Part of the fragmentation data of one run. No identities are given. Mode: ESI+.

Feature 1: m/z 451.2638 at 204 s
M/Z Intensity
90.0621 12
95.0478 12
129.1056 12
156.0781 17
172.1044 14
177.0574 23
187.0847 11
195.0986 18
199.0955 11
203.1120 11
233.0771 11
233.1488 10
249.1471 13
361.2010 12
413.2590 15
449.2112 20
449.2498 31
451.2649 100

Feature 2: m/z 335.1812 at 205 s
M/Z Intensity
125.0574 4
149.0989 4
151.0546 4
173.0923 4
185.1378 5
199.1292 5
207.1361 4
214.1217 5
222.0709 4
237.1265 4
238.0916 4
257.1505 5
301.1840 6
306.1629 5
315.1942 6
317.1941 4
333.1754 19
335.1821 100

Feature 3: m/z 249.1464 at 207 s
M/Z Intensity
112.9905 8
132.0843 9
159.0824 10
177.0730 10
181.1146 6
182.0425 12
191.0679 6
197.0128 10
201.0534 13
210.0582 13
230.2245 6
249.1430 100

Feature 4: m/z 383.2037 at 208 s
M/Z Intensity
110.0707 17
171.1040 21
189.0886 16
190.1241 14
223.0004 18
224.1212 18
235.1303 17
237.1723 15
243.1969 17
281.1446 17
307.1871 17
311.1168 20
321.1922 15
324.1563 26
367.2406 23
381.1417 20
381.1881 98
383.2055 100

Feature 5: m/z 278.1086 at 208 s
M/Z Intensity
91.0547 21
137.0916 59
143.0853 59
159.1109 41
165.0911 24
166.0636 38
172.0757 50
193.0816 53
205.0792 67
209.1222 51
223.1612 19
232.1698 42
233.1309 27
259.1860 41
261.1623 44
273.1309 53
278.1064 100

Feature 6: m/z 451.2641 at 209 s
M/Z Intensity
163.1110 6
185.0961 7
205.0829 4
206.1214 4
211.0883 5
219.1403 4
239.1381 4
241.1017 7
245.1646 4
299.1058 5
305.1597 7
316.2372 5
431.1517 4
431.2636 4
433.2605 11
449.2414 13
449.2807 10
451.2617 100

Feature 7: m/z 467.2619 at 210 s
M/Z Intensity
95.0496 9
165.0484 9
167.0708 12
191.0771 8
195.0977 9
221.1129 8
249.1179 8
251.1212 23
267.1593 14
283.1499 11
323.1654 8
333.1967 8
349.2008 8
351.1734 13
449.2421 10
450.2629 10
465.2508 45
467.2613 100

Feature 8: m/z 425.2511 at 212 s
M/Z Intensity
121.1002 16
184.0793 26
189.1137 24
209.0773 17
223.0929 19
232.0558 20
249.1151 21
265.1915 20
275.1267 17
293.1442 17
295.2092 17
309.1667 31
339.2145 18
371.1900 21
409.1280 23
423.1970 48
423.2394 34
425.2507 100

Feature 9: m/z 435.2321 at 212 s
M/Z Intensity
85.0591 17
99.0796 16
99.1176 16
185.0736 17
199.0524 14
200.1275 14
209.1152 14
230.1401 17
232.0981 20
245.1378 25
376.1919 18
389.2098 18
399.1608 15
417.1739 25
418.1888 17
433.1722 23
433.2090 27
435.2280 100

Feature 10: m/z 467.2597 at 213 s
M/Z Intensity
103.0730 11
113.0937 11
120.0775 11
124.0849 13
155.1057 10
225.1153 10
251.1252 23
252.1342 10
267.0889 10
306.1393 11
309.1687 20
349.1694 15
351.1815 15
411.2371 11
431.2387 12
451.2559 11
465.2469 71
467.2597 100

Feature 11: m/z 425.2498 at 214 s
M/Z Intensity
109.1018 18
120.0754 19
123.0434 23
155.1104 32
162.1328 18
180.0323 18
183.0570 20
185.1457 20
225.0708 22
236.0191 20
249.1496 19
265.1443 21
291.1980 24
327.2007 21
371.2515 19
423.1862 37
423.2374 63
425.2447 100

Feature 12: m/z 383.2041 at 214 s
M/Z Intensity
155.0633 22
180.0825 18
181.0881 18
189.1242 18
203.1024 22
213.1264 19
227.0670 17
249.1021 18
257.1603 20
265.1352 19
267.0781 19
279.1486 18
304.2054 24
366.2317 18
381.1783 33
381.2181 27
381.2448 21
383.2028 100

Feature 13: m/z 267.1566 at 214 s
M/Z Intensity
95.0499 8
109.1015 11
123.1250 8
161.1282 12
163.0751 10
163.1547 8
172.1273 12
177.0886 7
180.0914 6
183.1155 7
185.1322 10
227.0282 8
249.1028 14
249.1443 19
249.1752 10
250.1491 10
265.1421 8
267.1541 100

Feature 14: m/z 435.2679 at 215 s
M/Z Intensity
108.0940 10
167.0695 14
187.1153 9
192.0780 9
221.0783 8
247.1056 9
257.1331 8
269.1654 7
277.1380 10
308.1740 12
309.1678 8
361.1814 8
363.1634 8
403.1406 11
417.2547 9
433.2269 7
433.2580 16
435.2715 100

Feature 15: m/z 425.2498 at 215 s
M/Z Intensity
91.0544 30
121.1018 37
131.0009 21
133.0514 19
153.0527 23
168.0640 21
176.1460 19
201.1261 21
225.1164 21
233.1090 19
243.1001 22
249.1479 27
279.1689 22
289.1847 26
307.1472 20
363.2131 23
423.2346 100
425.2549 41

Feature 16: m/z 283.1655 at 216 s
M/Z Intensity
97.1007 23
107.0470 100
107.0821 21
169.1049 23
174.0787 15
175.0943 21
179.1138 18
189.1264 22
191.1456 11
207.0765 15
211.0633 19
211.1495 12
227.0548 13
228.2061 14
235.1722 9
247.1295 37
247.2318 29
281.1347 26

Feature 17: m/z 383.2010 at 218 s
M/Z Intensity
86.0959 14
121.1059 11
123.0417 28
160.1235 11
167.0671 16
184.0737 15
191.0643 15
193.0835 15
235.1326 21
267.1169 16
313.2149 14
322.1732 14
325.2077 11
346.2254 11
363.2118 15
367.2432 11
381.1879 62
383.2025 100

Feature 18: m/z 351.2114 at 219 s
M/Z Intensity
123.0374 4
141.0932 3
158.0890 3
159.1250 6
169.0787 3
189.1196 3
191.0772 4
193.1156 4
202.1096 5
205.1555 3
207.0966 3
213.1144 4
269.1758 4
286.1816 3
305.1314 4
315.2137 4
349.1937 35
351.2116 100

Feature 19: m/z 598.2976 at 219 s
M/Z Intensity
166.0490 10
167.0693 19
183.0995 11
184.0720 100
219.0667 11
237.0736 11
279.1624 10
321.1322 11
339.1527 10
347.1534 10
349.1115 12
362.0903 12
367.1306 13
511.2150 11
586.2981 12
595.3337 19
596.3414 20
598.2953 39

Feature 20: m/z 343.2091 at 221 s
M/Z Intensity
125.0873 26
127.1215 26
143.1085 66
163.0741 100
163.1078 26
165.0700 29
167.1052 23
168.1127 23
179.0093 33
183.0967 44
184.0968 26
185.1188 31
242.0596 28
243.1552 24
254.0864 27
261.1876 32
262.1150 31
323.2283 27

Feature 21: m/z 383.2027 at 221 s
M/Z Intensity
95.0842 23
109.0636 30
111.1169 33
116.1063 34
123.0416 37
125.0587 22
177.0576 22
179.1280 23
201.1027 22
225.0766 23
265.1474 30
266.0494 28
283.1573 23
330.2072 23
365.1874 22
381.1869 62
381.2163 41
383.2022 100

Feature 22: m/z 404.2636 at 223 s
M/Z Intensity
81.0348 50
106.0509 54
118.0449 90
150.0215 40
182.1250 46
188.1498 45
194.1170 41
217.1447 41
219.0633 88
233.0794 48
337.1937 40
341.1133 55
357.1162 48
369.1631 45
371.1735 72
389.2071 40
402.2928 44
404.2590 100

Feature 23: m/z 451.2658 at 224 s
M/Z Intensity
149.0873 5
151.0727 5
191.0983 6
211.1392 5
225.1037 6
251.1356 5
267.1185 7
279.1603 7
335.1812 13
347.1828 7
349.1959 8
393.2345 6
413.2179 10
431.2287 12
433.2585 5
449.2293 17
449.2566 21
451.2671 100

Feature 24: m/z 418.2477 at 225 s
M/Z Intensity
109.0664 38
161.1337 35
167.0695 61
173.0631 55
181.0405 29
187.0781 33
190.0581 35
205.0842 90
205.1263 42
206.0931 56
217.0830 66
235.0967 100
265.1070 87
315.0961 30
330.1037 35
331.1191 48
383.1412 59
401.1600 73

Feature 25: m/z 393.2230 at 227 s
M/Z Intensity
111.0827 4
121.0616 4
127.0710 5
189.1090 4
191.0729 4
207.1753 5
249.1411 4
251.1188 5
277.2152 8
326.1580 4
359.2631 4
373.2031 7
375.2443 6
376.2211 15
377.2870 5
391.1686 5
391.2066 59
393.2256 100

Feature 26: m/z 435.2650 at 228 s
M/Z Intensity
109.0675 73
175.1097 46
177.0847 45
225.1258 46
231.1236 47
237.1082 53
261.1710 45
267.1656 82
273.9950 46
281.1343 45
304.1702 50
348.1909 58
353.2387 47
416.1790 60
417.2571 77
419.2459 52
433.2169 100
433.2523 93

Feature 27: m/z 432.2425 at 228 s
M/Z Intensity
125.0902 56
127.0333 45
131.0512 52
132.1021 65
148.0588 47
151.0747 52
154.0601 47
159.1224 61
167.0702 60
171.1089 72
183.0998 48
226.0851 48
241.0818 48
303.0925 47
335.2477 45
359.1406 45
417.2490 100
432.2408 87

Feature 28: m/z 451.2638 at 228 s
M/Z Intensity
99.0432 13
161.0626 7
223.1473 8
238.1746 10
250.0979 6
265.1060 6
335.1715 9
373.1582 6
393.2460 6
415.2285 5
417.2472 10
431.2328 7
433.2459 7
434.2635 11
435.2664 7
449.2093 18
449.2509 49
451.2636 100

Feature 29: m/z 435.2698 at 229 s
M/Z Intensity
79.0532 17
129.0586 15
181.0434 15
193.1206 16
213.1075 13
214.1001 14
225.0758 12
245.1488 13
270.1572 14
275.1635 13
292.1681 13
295.1102 14
308.1978 17
339.2293 12
417.1352 13
417.2608 15
433.2302 33
435.2690 100

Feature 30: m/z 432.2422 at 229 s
M/Z Intensity
132.1014 49
143.1042 100
161.0598 64
175.1065 50
181.0584 45
185.0793 78
221.1206 55
231.1202 49
240.1034 49
281.1436 47
295.0374 47
311.2184 51
333.1691 45
363.2070 75
375.2219 42
387.1432 42
395.2758 49
397.2265 69

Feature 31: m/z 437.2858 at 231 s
M/Z Intensity
141.0952 3
161.0642 3
173.1317 5
207.0634 3
207.1184 3
220.0460 3
229.1633 3
233.0807 3
235.0584 4
245.1353 3
279.1223 3
371.2558 3
407.1445 3
418.1751 3
419.2779 6
435.2285 18
435.2738 24
437.2851 100

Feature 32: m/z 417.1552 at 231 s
M/Z Intensity
107.0876 38
139.1145 90
151.1047 44
179.0398 38
181.0522 100
189.1269 47
209.0722 40
229.1193 52
234.0948 47
251.0782 41
258.2117 56
291.1462 48
300.1192 51
321.1528 40
384.2047 44
400.2246 43
415.1725 57
415.2157 43

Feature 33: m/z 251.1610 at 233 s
M/Z Intensity
107.0840 5
117.0352 3
165.1074 6
183.1678 2
189.0488 3
191.1481 4
195.0955 2
215.1526 3
235.1692 5
249.1466 2
251.1600 100

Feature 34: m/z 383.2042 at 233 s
M/Z Intensity
95.0865 36
97.0971 26
110.0336 26
119.0872 30
124.0495 26
167.0733 26
181.0861 34
185.0850 31
209.0803 29
221.0885 26
223.1311 26
241.1372 31
249.1860 26
323.0854 31
364.2472 28
381.1839 88
381.2248 26
383.2003 100

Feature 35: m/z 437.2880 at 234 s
M/Z Intensity
111.0449 11
151.0748 13
155.1053 11
182.0523 11
183.0996 18
184.0669 11
190.0967 11
218.1429 11
219.1374 18
222.1498 11
249.1836 11
275.1731 13
303.1958 11
335.2271 19
419.2733 19
435.2607 46
435.3226 11
437.2842 100

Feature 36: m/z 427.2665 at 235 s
M/Z Intensity
95.0839 14
97.0646 12
99.0845 15
125.0936 29
151.1112 11
167.1136 15
171.1181 11
175.1154 11
209.1469 11
225.1473 12
292.1883 12
325.2061 12
338.2421 12
383.2075 13
393.2646 22
411.2307 28
425.2237 15
427.2657 100

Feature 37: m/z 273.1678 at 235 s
M/Z Intensity
97.1016 37
135.0761 12
143.1007 14
145.0943 13
171.0995 13
171.1317 16
189.1179 41
189.2234 29
191.1198 17
198.1601 26
205.0768 14
212.0804 19
217.1280 13
217.1573 14
227.1240 16
255.1000 11
257.1227 12
273.1660 100

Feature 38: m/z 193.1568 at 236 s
M/Z Intensity
109.0986 26
115.1113 24
123.1158 17
135.1141 20
175.1394 12
193.1537 100

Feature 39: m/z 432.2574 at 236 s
M/Z Intensity
107.0879 35
125.0992 49
170.1133 100
173.0985 25
175.0773 28
229.1414 24
233.0498 24
233.0833 27
244.1533 63
245.1351 83
261.0972 24
277.2254 35
287.1958 25
335.1995 24
379.2800 35
414.2540 66
416.2498 40
432.2592 40

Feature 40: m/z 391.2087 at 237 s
M/Z Intensity
111.0384 14
163.0763 13
189.0833 14
190.1356 13
197.1116 14
207.1368 13
236.0536 17
249.0601 11
251.0983 18
251.1819 13
286.1498 19
291.1877 12
307.2044 14
335.2651 15
374.2330 13
375.2173 15
389.2221 15
391.2050 100

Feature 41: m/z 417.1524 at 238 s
M/Z Intensity
114.0904 26
127.0696 25
143.0993 34
165.0519 30
167.0656 100
171.1186 25
175.0392 23
181.0485 65
191.0683 46
202.0646 25
310.2648 25
319.1451 24
353.1136 24
353.1963 28
355.1198 27
363.2395 33
364.1169 29
417.1530 76

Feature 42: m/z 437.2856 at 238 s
M/Z Intensity
117.0666 2
122.0347 3
183.1026 2
192.0702 3
209.0110 2
210.1061 2
213.1410 2
229.1628 2
234.1528 3
251.1253 2
265.1329 2
275.2066 2
339.1643 3
362.2073 2
401.2309 2
435.2309 11
435.2651 24
437.2863 100

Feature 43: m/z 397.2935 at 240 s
M/Z Intensity
125.0908 20
146.0996 27
169.0818 23
175.1439 20
191.1067 26
201.1282 19
227.1703 22
235.1661 20
290.0666 21
291.1738 28
296.2391 19
318.1850 18
363.2579 20
373.1604 19
377.2664 33
381.2193 20
395.2363 100
395.2739 37

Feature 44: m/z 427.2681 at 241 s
M/Z Intensity
83.0472 24
95.0495 16
107.0819 12
113.0929 13
164.0787 13
167.1073 14
173.1138 11
179.1039 12
183.1058 11
183.1390 11
189.1061 11
207.1351 22
226.0824 11
348.2320 10
352.2252 12
391.2618 11
425.2419 26
427.2672 100

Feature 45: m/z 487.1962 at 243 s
M/Z Intensity
162.1355 5
163.0387 7
165.0525 6
173.0581 8
177.0621 9
191.0693 9
193.0899 5
203.0623 5
219.1044 6
226.1807 5
261.1100 7
325.1425 100
326.1416 26
327.1404 6
454.1927 5
469.2405 6
485.2339 20
487.1904 12

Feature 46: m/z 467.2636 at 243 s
M/Z Intensity
98.1039 4
123.1193 6
177.0856 4
182.1145 5
251.1235 40
252.1326 5
265.1431 7
291.1520 6
297.1951 5
431.2495 8
433.2554 8
449.2415 5
450.2699 8
464.2299 9
465.1892 5
465.2428 28
465.2800 12
467.2648 100

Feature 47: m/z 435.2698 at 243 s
M/Z Intensity
99.0420 3
104.1069 3
139.0732 5
167.0725 4
192.1117 3
213.1080 3
227.1261 7
231.1200 3
245.1315 3
252.1965 2
265.1512 3
291.1969 3
393.2639 3
401.2171 12
402.2279 4
433.2134 6
433.2517 15
435.2724 100

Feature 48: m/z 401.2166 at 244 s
M/Z Intensity
95.0821 13
97.0631 14
105.0716 13
149.0894 15
157.0822 14
159.0793 14
161.0961 12
162.0968 13
175.0939 23
189.0895 13
199.0948 15
207.1081 15
227.1237 21
257.1216 14
381.2328 16
399.2097 18
399.3017 12
401.2141 100

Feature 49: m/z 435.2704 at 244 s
M/Z Intensity
123.0800 4
125.0969 4
163.0741 3
181.0465 3
195.0681 4
209.0804 6
227.1316 6
228.1243 4
229.1198 5
231.1220 7
245.1379 10
319.1456 5
335.1794 8
399.2272 4
415.2264 4
433.2265 9
433.2554 18
435.2698 100

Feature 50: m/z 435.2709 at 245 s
M/Z Intensity
111.0746 3
139.0769 3
181.0546 2
183.1005 3
191.0679 3
193.0887 3
209.0908 3
251.1227 3
259.1673 3
261.1049 2
277.1401 3
319.1470 3
335.1801 5
377.2154 3
417.2642 8
433.2130 4
433.2527 13
435.2704 100

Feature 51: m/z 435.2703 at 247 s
M/Z Intensity
97.0945 3
123.0389 3
161.0510 2
184.0761 3
185.1335 3
187.0787 2
218.0614 3
231.1406 2
236.0906 2
245.1837 2
295.1410 2
335.1898 3
347.2178 2
401.2135 3
415.2450 4
417.2654 3
433.2556 13
435.2679 100

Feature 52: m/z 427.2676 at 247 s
M/Z Intensity
107.0820 31
127.0715 31
151.1144 37
165.1192 30
169.0781 56
183.0976 40
203.1070 38
207.0654 52
211.0884 100
217.1537 60
223.1335 62
225.1501 32
261.1087 43
289.1814 39
373.2061 33
404.0409 33
410.2755 39
425.2437 51

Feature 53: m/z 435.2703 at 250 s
M/Z Intensity
109.0612 3
167.0700 3
211.0915 3
213.1121 4
233.1345 4
261.1468 4
273.1376 3
291.1173 3
291.1823 3
294.1325 3
319.1538 3
335.1868 3
417.2509 12
418.2859 3
419.2400 5
433.2167 11
433.2617 8
435.2715 100

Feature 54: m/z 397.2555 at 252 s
M/Z Intensity
99.0436 5
104.0607 4
109.0681 6
148.1148 3
149.0972 3
177.0530 5
212.1378 4
228.1723 4
245.1151 13
246.1210 4
332.2168 4
359.2738 5
360.2563 5
377.2646 8
395.2055 5
395.2370 4
395.2781 6
397.2587 100

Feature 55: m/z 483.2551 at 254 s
M/Z Intensity
137.0964 29
141.0610 29
183.1350 23
197.1307 29
225.1406 22
231.1300 23
251.0909 26
251.1227 25
266.0802 23
291.1263 27
308.1075 25
313.2265 24
435.1028 24
467.1869 26
480.3051 22
481.2372 65
481.2832 30
483.2613 100

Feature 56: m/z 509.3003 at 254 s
M/Z Intensity
155.0614 25
162.0664 24
165.0908 24
226.0832 25
238.1222 26
249.1904 28
251.1224 29
267.1511 28
273.1501 24
305.1315 29
337.1016 28
351.1798 36
463.3107 26
473.2786 33
489.2209 33
493.2547 23
507.2599 100
507.3028 97

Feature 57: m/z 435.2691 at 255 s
M/Z Intensity
149.0632 5
165.0528 5
167.0732 5
208.0646 5
225.0776 10
226.0791 13
227.1252 5
228.1519 6
245.1384 6
335.1794 7
397.2382 6
415.2303 9
416.2406 8
417.1470 5
418.2729 5
433.2195 11
433.2551 19
435.2668 100

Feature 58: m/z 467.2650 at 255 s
M/Z Intensity
97.1038 10
99.0416 24
139.1112 13
143.1055 10
161.0964 11
196.0772 11
223.1088 24
265.1422 14
277.1415 11
280.1613 12
307.1567 13
308.0966 13
325.1668 13
363.2109 11
447.2382 17
449.2720 12
465.2531 51
467.2708 100

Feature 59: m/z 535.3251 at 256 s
M/Z Intensity
93.0720 10
167.0742 10
184.0801 9
187.1411 9
204.1275 9
209.1485 10
278.1446 9
289.1382 11
303.1311 9
375.2069 9
393.2480 9
400.1597 12
421.2521 9
517.3145 19
518.3172 14
520.3356 14
533.3068 37
535.3229 100

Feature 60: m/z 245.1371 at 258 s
M/Z Intensity
133.1027 29
168.1036 14
189.1121 40
209.1492 24
225.0191 21
227.1279 27
243.0307 22
245.1344 100

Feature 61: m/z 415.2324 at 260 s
M/Z Intensity
95.0840 17
97.0995 30
101.0957 14
161.0616 21
167.0798 19
181.0504 24
183.1073 17
187.0768 16
189.1125 15
191.0736 18
217.1434 15
223.1303 17
247.1663 16
255.1719 17
263.0953 34
381.2280 21
395.2113 16
415.2349 100

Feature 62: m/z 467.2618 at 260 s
M/Z Intensity
100.0507 17
125.0653 18
150.0604 19
150.1013 16
218.1127 18
223.1379 18
225.1097 16
267.1725 18
271.1527 17
297.1653 17
323.0976 17
377.1933 16
413.2710 22
429.2310 16
449.2929 23
465.1754 16
465.2473 100
467.2662 99

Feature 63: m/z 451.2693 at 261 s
M/Z Intensity
153.0930 13
173.0971 18
175.1102 9
179.0997 9
225.1045 15
227.1427 18
235.1232 10
239.1500 13
245.1335 10
281.1396 12
363.2134 13
367.1455 10
415.2360 42
416.2328 16
418.2407 11
419.2617 10
431.3058 9
449.2485 100

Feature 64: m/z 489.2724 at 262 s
M/Z Intensity
123.0812 30
125.0925 18
141.0942 19
189.1137 30
191.1018 39
209.1163 21
227.1249 100
245.1434 52
261.1112 21
265.1374 19
283.1561 22
289.0728 19
301.1606 34
453.2475 77
471.2528 56
472.2559 24
473.2588 19
487.2854 22

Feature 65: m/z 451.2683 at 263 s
M/Z Intensity
103.0500 14
119.0901 14
149.0603 20
231.1587 14
233.1127 20
239.1709 15
240.0619 13
249.1112 23
287.1623 13
291.1176 19
291.1616 18
335.1912 14
353.1909 15
399.2589 15
417.2182 13
433.2651 45
434.2640 14
449.2556 100

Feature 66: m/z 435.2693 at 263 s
M/Z Intensity
107.0456 11
125.0566 9
161.0919 10
167.1054 9
184.1226 8
197.1225 12
235.1230 9
240.0777 8
281.0974 8
289.2066 8
313.2171 11
333.2064 9
347.2111 8
373.2317 8
375.2144 8
417.2600 14
433.2547 48
435.2668 100

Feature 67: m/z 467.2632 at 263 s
M/Z Intensity
99.0414 54
109.0259 50
135.0809 46
165.0886 50
167.1049 46
191.1077 49
225.1534 46
235.0945 53
239.1020 40
249.1592 40
251.1184 52
266.1577 44
307.1545 70
347.0952 46
351.1756 63
450.2757 51
465.2420 100
465.2771 93

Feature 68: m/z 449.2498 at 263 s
M/Z Intensity
91.0513 25
95.0456 23
109.0665 19
116.0667 24
127.0716 19
151.1088 32
188.0793 20
225.0949 19
234.1364 18
251.1259 23
298.1180 19
335.1886 26
407.0120 22
419.2739 20
431.2322 28
446.2144 21
447.2667 66
449.2543 100

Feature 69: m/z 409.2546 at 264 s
M/Z Intensity
99.0442 25
107.0828 22
126.0620 23
127.1111 27
143.1092 21
165.0601 24
190.1372 21
191.1378 21
231.0559 21
293.2058 25
307.1954 27
315.0533 23
349.1831 23
357.2448 25
391.2040 28
407.1991 31
407.2349 100
409.2515 67

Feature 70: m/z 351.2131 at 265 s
M/Z Intensity
97.1043 11
109.0647 5
140.0850 7
163.1077 6
165.1229 7
183.0745 5
193.0887 5
211.0972 6
219.0631 4
224.1307 4
269.0764 5
307.1524 4
313.2288 7
323.2290 8
333.2051 6
349.1961 29
349.2906 7
351.2101 100

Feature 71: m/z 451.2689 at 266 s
M/Z Intensity
139.0453 19
149.0602 11
173.1310 10
183.1011 11
205.1497 11
225.1028 12
238.1423 10
249.1060 15
297.1211 10
307.1546 21
319.2227 10
333.2135 11
351.2128 19
393.2249 13
415.2382 10
431.2479 10
449.2565 91
451.2659 100

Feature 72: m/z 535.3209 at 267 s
M/Z Intensity
129.0599 7
135.1082 7
193.0912 10
195.0958 8
207.0630 14
207.1367 8
233.0747 7
269.1577 7
333.2093 10
374.3473 8
410.3773 7
419.2419 8
435.2314 8
436.2732 7
517.3063 8
519.3344 10
533.3035 47
535.3206 100

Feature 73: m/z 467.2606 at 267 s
M/Z Intensity
147.1109 33
190.0925 33
193.1639 38
241.1490 37
261.1692 49
266.1471 43
283.1516 77
303.0957 45
334.2138 40
351.2252 48
421.2912 32
429.2887 35
447.2442 50
451.3045 43
453.2801 33
464.2605 40
465.2080 39
465.2515 100

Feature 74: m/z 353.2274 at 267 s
M/Z Intensity
121.0686 20
149.1314 13
157.1080 14
165.0973 16
183.1097 10
187.1410 14
195.1141 14
223.1437 12
227.1293 12
253.0861 18
254.0852 19
266.1710 13
269.1742 10
306.1566 15
319.2270 16
334.1682 12
351.2117 100
353.2292 98

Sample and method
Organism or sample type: Homo sapiens
Instrument: maXis
Preparation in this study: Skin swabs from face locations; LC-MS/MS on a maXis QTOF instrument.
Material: facial skin swab
Time: day 1, 0 hours after first use
Treatment: Colgate facial cleanser
Title: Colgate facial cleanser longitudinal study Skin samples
